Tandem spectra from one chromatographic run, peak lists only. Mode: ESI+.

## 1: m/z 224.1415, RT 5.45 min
79.0575:10 84.0503:13 91.0547:81 93.0688:64 93.0795:24 94.0426:10 94.0737:9 103.0564:12 107.0477:23 109.0992:12 119.0507:41 120.0566:11 120.0751:13 121.0648:41 121.0745:19 130.9929:10 141.0663:11 149.0264:13 155.0912:12 159.9152:8 159.9655:11 160.1979:9 163.0549:9 164.0456:21 165.0573:100 165.0755:14 178.0858:10 181.1139:10 185.0701:11 189.0733:8 196.0898:9 198.0325:10 199.0354:10 210.9997:9 216.9812:20 222.1137:9

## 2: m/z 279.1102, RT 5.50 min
90.0742:7 118.0423:7 132.0430:10 132.9958:13 135.9446:11 136.9525:12 142.0517:10 147.9855:7 148.9886:14 149.0238:100 150.0267:10 153.9579:27 154.9663:14 158.9738:8 162.9618:12 163.9745:12 167.0353:11 171.0517:7 176.0692:12 176.9858:42 177.9878:7 179.0003:38 179.0350:7 189.9816:7 194.9960:12 196.0009:16 197.0130:14 201.0459:18 203.0023:27 203.0241:13 215.1402:7 219.0569:9 219.1623:8 221.0132:7 236.0325:10 238.0534:9

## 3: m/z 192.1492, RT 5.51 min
77.0385:2 79.0563:10 89.0406:19 90.0447:10 94.0455:5 95.0518:3 103.0533:4 104.0628:3 105.0480:6 105.0698:85 105.1133:4 106.0751:7 106.9924:3 107.0497:17 110.0767:4 122.0374:5 125.0010:3 125.0626:2 130.9649:3 133.0641:100 133.0760:24 133.0885:8 134.0680:22 135.0440:53 148.1289:4 151.0177:4 174.0905:6 175.0955:3

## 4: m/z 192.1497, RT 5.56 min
77.0391:5 79.0562:3 89.0380:16 91.0531:3 94.0648:3 95.0510:4 102.0457:3 103.0538:20 104.0644:5 104.9862:3 105.0348:3 105.0702:100 106.0413:3 106.0760:3 107.0471:9 115.0593:2 118.0440:3 119.0457:3 121.0769:3 127.0736:2 131.0928:3 133.0648:97 133.0932:3 133.1789:2 134.0677:13 135.0440:48 146.0958:2 174.0842:3 178.1247:3

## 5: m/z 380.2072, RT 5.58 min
84.0455:10 97.0290:5 115.0840:6 118.0897:10 121.0803:5 135.0299:10 157.0994:5 158.0603:6 158.0872:5 179.0760:5 191.0804:7 205.1000:6 210.1045:5 210.1467:5 217.0237:7 226.8952:8 232.1088:14 233.0969:7 241.9531:6 250.1212:100 250.1487:9 250.1797:6 251.1267:10 252.1205:9 260.9741:6 261.9444:5 272.8732:5 296.8997:6 316.1405:6 318.0405:6 336.9822:5 349.1770:8 352.1669:5 362.1738:27 362.2130:9 378.1960:14

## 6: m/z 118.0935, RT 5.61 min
88.1192:6 118.0944:100

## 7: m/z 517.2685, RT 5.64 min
121.0763:42 122.0779:2 130.0499:3 186.1036:3 187.0888:10 232.1086:28 233.0912:5 233.1134:4 250.1193:100 250.1779:3 251.1219:13

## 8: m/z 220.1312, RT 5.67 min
85.0647:14 89.0341:3 90.0555:100 94.0693:3 95.0503:7 98.0215:26 99.0390:5 100.0384:6 103.0756:14 104.0472:3 111.0699:3 113.0615:5 116.0347:30 124.0754:31 124.1074:3 132.9971:4 142.0888:35 144.0731:3 145.0725:3 148.9903:6 149.9904:3 152.0919:3 153.9568:7 160.0949:13 163.0380:3 163.0484:3 166.0870:7 167.9704:3 176.9854:6 184.0981:50 185.1042:9 202.1082:52 202.1554:3 203.0793:3 203.1145:8 220.1312:8

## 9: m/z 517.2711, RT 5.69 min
91.0605:3 121.0758:34 122.0779:2 130.0489:3 187.0850:7 187.1047:3 232.1077:23 233.0950:6 233.1169:3 250.1204:100 250.1546:6 251.1229:18

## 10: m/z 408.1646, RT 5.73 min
91.0549:29 103.0520:42 107.0558:22 120.0484:42 121.0501:24 130.0491:34 130.0701:39 132.0832:21 146.0625:36 147.0734:29 156.0439:65 156.0758:26 157.0567:37 159.0643:32 175.0854:27 176.0885:39 198.0548:33 200.0740:45 202.0520:24 203.0601:21 216.0677:43 217.1013:38 222.9518:22 226.8916:25 233.0945:23 239.0860:24 244.0605:51 245.0633:23 261.0873:100 261.1027:44 279.0961:22 316.1297:23 346.1276:27 364.1424:32 390.1326:21 402.6998:21

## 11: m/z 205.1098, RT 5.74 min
72.9374:4 89.0427:19 103.9442:13 105.0568:28 115.0577:22 118.0623:19 122.0610:20 125.0010:27 125.0968:16 131.0735:14 135.0501:27 136.9549:22 137.9510:31 146.9333:8 147.0930:21 152.9994:19 156.0727:16 160.0953:19 162.9689:13 163.0471:26 165.0312:22 176.9844:20 177.1046:31 187.0890:100 187.1041:22 187.1229:24 188.0904:36 188.7893:7 189.0691:15 197.1524:22

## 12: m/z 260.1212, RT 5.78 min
84.0433:13 86.0579:11 94.0663:11 104.0485:28 105.0333:24 106.0271:11 107.9557:11 109.0704:16 117.9742:14 121.0772:100 121.1056:11 122.0796:12 122.0999:11 128.0712:11 130.0468:11 136.9523:16 150.1029:11 159.0916:17 162.0322:13 174.9844:18 176.0793:11 176.9760:16 176.9851:47 176.9977:18 178.9998:35 183.0974:22 187.0894:12 187.1041:11 194.9949:25 195.1243:11 202.0944:12 203.0033:21 210.9997:12 218.0691:12 232.1115:58 233.0913:46

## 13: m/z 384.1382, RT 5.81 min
136.0618:9 148.0620:6 162.0781:30 163.0827:3 188.0575:15 192.0522:12 206.0692:3 234.0637:5 252.0732:100 253.0765:11

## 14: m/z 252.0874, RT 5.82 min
91.0578:38 93.0639:14 93.0743:33 97.0622:11 103.0557:19 106.0587:11 119.0774:16 119.0866:21 120.0785:12 121.0753:15 123.0422:12 125.0010:11 130.0730:14 131.0521:25 136.0620:28 138.0535:12 146.0504:21 147.0810:21 149.0003:13 149.0706:15 162.0814:27 165.9695:21 167.0820:100 167.0956:21 169.0972:12 191.0720:22 192.0508:15 192.0688:14 193.0845:92 193.1343:14 194.0559:14 195.0858:12 233.1132:12 234.0561:15 234.0685:15 250.1015:27

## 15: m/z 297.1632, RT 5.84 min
87.0434:36 91.0531:24 110.0719:19 111.9347:19 116.0549:22 120.0885:20 121.0837:18 128.0487:23 140.0699:18 148.0935:19 149.0708:45 151.0873:18 153.1017:19 163.0881:18 166.0870:29 167.0294:35 174.0842:19 175.0854:19 187.0873:20 193.0849:23 193.0966:68 195.0644:21 195.0799:44 211.0998:36 212.1085:18 212.1219:23 214.0817:18 232.0067:19 235.0173:19 237.0893:18 251.2390:19 254.1124:59 280.1430:19 290.1647:23 295.1167:20 297.1624:100

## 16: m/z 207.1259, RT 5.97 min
78.8875:8 91.0561:18 100.9692:18 104.0613:21 106.9671:17 107.0495:16 108.0830:21 115.9395:14 115.9494:6 116.0632:19 119.0875:22 120.0466:17 120.0768:8 122.1067:22 124.0393:20 125.0078:21 132.0533:18 135.0128:5 140.1080:23 147.0744:17 148.0544:23 149.0377:6 149.0598:100 151.0892:18 165.0332:26 165.0490:20 178.1145:16 180.0093:22 180.1017:19 191.1292:14 202.9615:21

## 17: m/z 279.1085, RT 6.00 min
90.9487:10 118.9798:11 120.0970:7 128.1007:7 135.9445:18 136.9540:22 148.9872:6 149.0132:16 149.0246:100 150.0292:14 153.0676:8 153.9570:35 153.9672:10 154.9574:9 158.9727:14 167.0413:6 172.0434:16 173.0495:16 176.9857:37 177.9879:19 178.0880:7 179.0016:28 183.0353:15 194.9971:14 196.0052:11 200.0800:7 201.0470:14 201.0643:7 202.0118:11 203.0013:25 204.0075:11 205.0187:11 219.0544:39 236.0373:20 237.0493:6 238.0497:10

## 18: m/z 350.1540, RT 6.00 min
84.0459:12 103.0540:50 106.0618:10 106.0713:10 130.0485:14 130.0665:63 131.0508:10 131.0613:12 131.0715:15 131.0749:22 134.1249:10 142.0620:19 147.0803:12 149.0788:13 158.0632:45 159.0683:23 160.0763:14 167.1204:10 175.0889:41 176.0644:16 186.0537:37 203.0808:45 203.1027:14 204.0665:100 204.0871:23 205.0755:13 213.1015:12 221.0936:20 240.1706:11 259.1131:21 287.1037:23 314.1115:19 332.1230:31 332.1407:10 332.1499:10 333.1047:19

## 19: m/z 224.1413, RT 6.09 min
79.0543:18 81.0284:5 91.0538:68 93.0722:68 96.0514:6 103.0394:6 103.0534:10 104.0613:5 107.0511:5 118.0756:6 119.0224:5 119.0457:5 120.0774:18 121.0637:50 122.0712:5 123.0694:6 127.0840:4 136.0761:25 136.9317:5 145.0672:11 147.0819:8 153.0582:6 159.9695:6 162.0907:5 163.0471:5 163.0778:9 163.0941:6 164.0808:7 165.0541:100 166.0591:12 166.0949:7 182.0753:6 188.0699:9 188.9198:4 207.1131:7 208.0770:5

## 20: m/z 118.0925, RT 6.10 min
72.9387:90 90.9480:100 113.9749:79 115.0118:69

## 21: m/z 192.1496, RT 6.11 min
78.0495:11 79.0508:7 84.9608:8 89.0382:36 89.9972:4 90.9115:12 98.0608:16 101.9344:12 103.0511:22 103.0596:19 103.0689:8 105.0693:81 106.0729:15 107.0305:9 107.0574:7 119.0474:9 120.9557:7 122.0424:10 122.9675:9 125.0352:11 132.8391:6 133.0647:92 133.0898:12 134.0717:8 135.0456:100 136.0464:9 139.0157:8 146.0607:10 169.0356:9 175.0834:14 181.0398:4

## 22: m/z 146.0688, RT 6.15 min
76.0288:6 89.0392:49 91.0313:2 91.0541:74 91.0868:4 92.0698:2 102.0458:5 103.0534:5 112.1097:6 115.0541:8 115.0643:4 117.0560:22 117.0638:13 117.0755:13 118.0651:100 118.0915:8 118.1106:6 119.0057:5 119.0673:14 119.8874:2 121.0332:5 128.0470:5 128.1700:3 129.0589:5 143.0277:3 143.0722:27 143.9188:2 143.9684:4 144.0803:79 144.1099:5 146.0693:13

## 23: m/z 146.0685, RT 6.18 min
89.0374:8 90.0466:5 91.0553:100 91.0672:14 91.9493:2 96.9763:2 103.0518:5 114.8526:2 115.0555:12 116.0540:14 117.0582:3 117.0664:5 117.0913:5 118.0665:49 119.0697:9 121.9680:6 127.0548:12 128.0522:2 134.0717:7 144.0814:62 144.1136:5 144.1319:6

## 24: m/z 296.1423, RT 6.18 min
84.0449:57 90.0342:7 92.0501:5 95.0500:19 107.0596:5 108.0432:4 118.0312:6 119.0366:7 120.0447:49 121.0482:4 122.0600:88 123.0632:9 129.0665:5 130.0504:41 131.0565:6 135.0559:64 136.0621:66 145.0781:7 150.0562:100 151.0630:83 152.0602:10 167.0820:88 168.0863:13 174.0775:6 189.1018:13 201.0687:26 202.0656:4 219.0776:5 232.1079:8 233.0934:69 234.0972:10 246.0891:10 247.0735:15 264.0988:13 278.1135:15 279.0964:10

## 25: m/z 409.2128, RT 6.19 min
118.0663:11 118.0773:2 120.0500:2 122.0576:2 129.0380:2 130.0634:6 140.0537:2 144.0822:9 146.0609:35 146.0835:7 147.0631:8 159.0912:9 170.0584:5 182.0856:3 188.0157:3 188.0708:100 189.0773:14 192.1252:2 205.0989:45 205.1161:16 206.0988:2 206.1112:3 207.0999:3 209.1317:3 217.1117:2 321.0727:2 323.6535:2 324.0778:2 335.1415:2 336.0276:2 336.0501:2 337.1595:2 346.9124:2 353.6682:2 372.1076:4 385.9153:2

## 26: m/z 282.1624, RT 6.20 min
83.0611:3 99.1013:3 116.9654:3 117.0562:5 117.0780:3 119.0574:3 135.0928:33 136.0911:5 136.9586:3 149.0284:3 155.9580:3 177.0395:3 177.1023:100 177.1222:18 177.1414:3 178.1056:14 178.9991:9 179.0842:3 179.1006:6 179.1093:3 179.1191:3 194.1228:3 197.0257:3 198.1260:8 199.1436:3 201.0730:3 204.0425:3 209.1361:3 219.1122:7 222.1116:3 240.1361:60 240.1801:3 241.1229:3 241.1373:13 249.0818:3 280.0916:7

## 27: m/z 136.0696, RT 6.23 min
78.0103:6 92.0242:29 93.0787:19 94.0411:28 94.0664:31 105.0396:33 107.0479:34 115.9643:33 119.0353:100

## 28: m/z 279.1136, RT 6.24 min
90.9484:8 110.0607:6 120.0802:11 121.0383:6 122.0651:14 129.0674:10 134.9641:10 144.0732:6 148.9817:7 149.0240:100 151.0295:9 151.9617:10 154.0784:13 158.9711:9 162.9866:7 163.9706:9 176.9876:38 177.1015:15 178.9990:15 180.9760:7 186.1338:6 189.0672:11 191.0678:6 197.0172:12 201.0470:12 205.0102:6 218.1144:8 219.0584:34 219.0808:8 233.0806:6 235.1066:12 235.1418:6 240.1365:8 242.9902:7 262.1279:7 274.1315:6

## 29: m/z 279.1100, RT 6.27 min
102.9462:17 118.9456:19 120.0834:19 121.0265:22 122.0730:19 130.9768:13 135.9472:30 136.9564:30 146.1070:13 148.9912:17 149.0252:96 149.0430:15 150.0242:13 153.9557:83 154.9630:28 158.9736:23 162.0791:13 165.0352:13 167.0359:26 171.0430:23 176.9844:92 177.9859:16 178.9911:25 179.0044:16 183.0772:17 194.9963:28 195.1144:27 195.9989:31 199.0226:13 203.0045:20 205.0125:25 219.0572:100 232.1094:20 233.0933:15 233.1165:15 259.0784:13

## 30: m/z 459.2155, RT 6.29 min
87.0320:19 130.0463:35 132.0516:18 134.0593:42 147.0745:17 150.0524:21 154.0826:26 162.0557:19 164.0750:17 173.1242:18 176.0863:26 184.0741:17 201.0653:33 215.1426:18 226.0116:17 233.0935:43 247.9235:18 277.0807:31 277.1356:17 291.0960:19 293.1098:35 315.1181:18 331.2519:19 337.1539:17 350.1414:67 374.1450:36 375.1377:38 380.1929:18 415.9803:18 422.1584:100 440.1677:34 440.1869:53 441.1688:42 441.1842:60 442.1564:29 444.2286:20

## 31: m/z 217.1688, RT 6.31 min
84.0476:7 86.0936:15 87.0606:5 98.0598:23 98.9779:6 99.0754:6 105.0726:6 115.0545:8 115.0758:5 118.9398:11 119.0007:6 119.0842:6 125.0973:17 132.0998:16 132.9969:14 133.0509:6 133.1216:7 136.9568:8 144.0677:7 148.9868:14 151.0051:9 153.9952:6 154.0788:6 154.1233:87 155.1256:23 163.9731:7 165.0667:9 171.0518:8 176.9843:29 177.0008:6 179.0129:8 181.0831:6 194.9966:13 197.1181:7 200.1295:100 201.1357:16

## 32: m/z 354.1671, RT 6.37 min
125.0250:26 126.0455:19 131.0578:27 135.0271:26 140.0827:24 140.9174:34 146.1125:29 163.0589:26 180.0823:44 188.0078:32 194.9469:20 195.0902:39 204.0797:22 219.1126:22 221.0884:27 221.1089:23 224.0826:27 225.1047:100 227.0415:24 235.0831:24 238.0828:21 252.0842:31 259.0439:29 260.0946:24 265.8887:20 285.0532:21 308.1247:23 309.0094:25 310.0570:23 312.2091:24 314.0430:22 315.0285:24 331.2157:30 338.0709:23 352.1556:22 352.2476:30

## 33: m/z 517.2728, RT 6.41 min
84.0448:3 84.0785:3 106.0663:7 121.0760:39 126.0387:3 159.0936:6 187.0854:6 187.1963:3 197.1676:3 203.8808:3 215.8954:3 232.0558:3 232.1104:33 232.1302:7 232.1467:5 233.0942:6 233.1180:3 250.1184:100 250.1515:11 250.1649:5 251.1185:14 251.1385:7 252.1226:5 268.1323:11 268.1466:4 268.1567:5 315.0747:3 343.0910:3 418.0466:3 419.0582:3 428.4677:3 431.8077:3 478.9535:3 485.5862:3 490.0778:3 499.2542:4

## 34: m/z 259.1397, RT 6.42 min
84.0441:19 91.0532:4 93.0557:10 94.0658:19 101.0847:4 104.0472:10 106.0641:34 119.0604:6 120.0651:4 121.0766:100 122.0591:10 123.0830:4 130.0511:27 131.0719:4 131.9746:8 136.9485:11 142.0864:4 149.9849:4 153.0393:4 155.0762:8 159.9698:16 162.9690:4 171.1098:4 175.0856:11 176.9858:20 194.9941:8 199.0010:4 200.1256:7 204.0185:6 214.0596:8 219.0016:5 232.1183:8 232.1444:6 233.0937:11 249.0843:4 250.1170:4

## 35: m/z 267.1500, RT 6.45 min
84.0426:17 86.0977:11 91.0561:17 103.0520:34 104.0613:21 107.0479:10 117.0565:11 118.0624:10 119.0374:11 121.0639:100 121.0742:53 122.0627:10 130.0522:46 133.0757:9 134.9630:11 138.0927:24 151.0836:9 154.1130:9 163.0902:10 165.0353:11 171.0258:10 181.0275:11 184.9599:9 190.0746:11 201.0361:10 204.1002:18 206.0813:11 209.0232:12 223.0274:11 223.1097:10 227.1614:11 238.0828:12 250.1035:38 250.1484:12 251.1372:10 265.1629:10

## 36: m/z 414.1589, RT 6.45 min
84.0448:9 88.0216:7 106.0601:12 111.0239:9 112.0277:9 123.0248:9 135.0309:23 147.0327:13 150.0938:8 164.0494:9 182.0640:19 197.0945:8 250.0530:66 250.0806:8 250.1328:9 251.0598:7 267.0803:100 267.0976:24 269.0734:9 269.1110:8 270.0778:7 276.0729:15 285.0907:8 285.1282:16 293.0815:15 293.0946:27 293.1164:9 294.1029:10 303.8990:7 321.0728:8 321.0933:38 339.0961:16 350.1197:9 385.9004:7 396.1250:13 412.2036:8

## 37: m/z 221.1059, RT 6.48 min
90.0452:6 91.0563:20 92.0500:18 93.0610:7 97.0698:8 106.0729:8 107.9494:6 118.0557:6 119.0482:11 120.0450:6 121.0737:8 122.0374:6 130.0656:12 132.0446:8 132.0692:6 133.0739:7 134.0576:6 135.9465:6 136.9574:9 136.9891:6 137.0733:6 138.0307:7 142.0499:7 149.0097:7 153.9484:9 154.9484:6 162.9709:8 163.0413:6 163.0747:12 165.0530:7 175.0873:13 176.9723:6 178.1228:6 202.9703:7 203.0832:100 204.0798:11

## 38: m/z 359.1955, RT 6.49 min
96.0446:42 104.0457:15 104.9188:14 116.0656:39 116.0781:19 123.0864:15 149.0742:47 159.0550:14 169.0675:14 172.0965:15 174.0762:15 178.9696:13 201.0535:17 201.1273:18 203.1252:13 206.9348:14 208.0992:14 209.0985:14 213.0282:13 222.1162:18 227.9951:13 229.1222:18 242.0867:14 244.1061:100 245.1234:24 246.1167:14 249.1004:27 258.0742:17 258.9750:13 269.1161:18 287.0287:15 289.1879:14 299.1727:14 305.1278:13 310.0544:16 327.9503:14

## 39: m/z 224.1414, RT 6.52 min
81.0435:4 84.0799:5 89.0370:6 91.0541:54 92.0573:11 93.0695:40 102.9540:5 103.0552:9 104.0770:5 105.0490:4 106.0666:10 118.0723:4 119.0558:4 119.0725:6 120.9760:4 121.0653:42 121.0871:7 133.0668:6 134.0976:11 135.0965:5 138.0320:5 139.9432:4 142.9783:5 143.0332:4 149.0340:4 154.9656:4 158.9083:5 161.1098:34 162.0421:5 163.0385:7 165.0558:100 165.0903:7 166.0614:16 178.1187:4 200.9797:4 207.0185:6

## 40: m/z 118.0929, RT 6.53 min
71.9200:16 87.0049:95 99.9505:82 103.0628:68 105.0396:100 112.0012:66 112.9672:53 113.9635:58 113.9750:34 115.0562:63
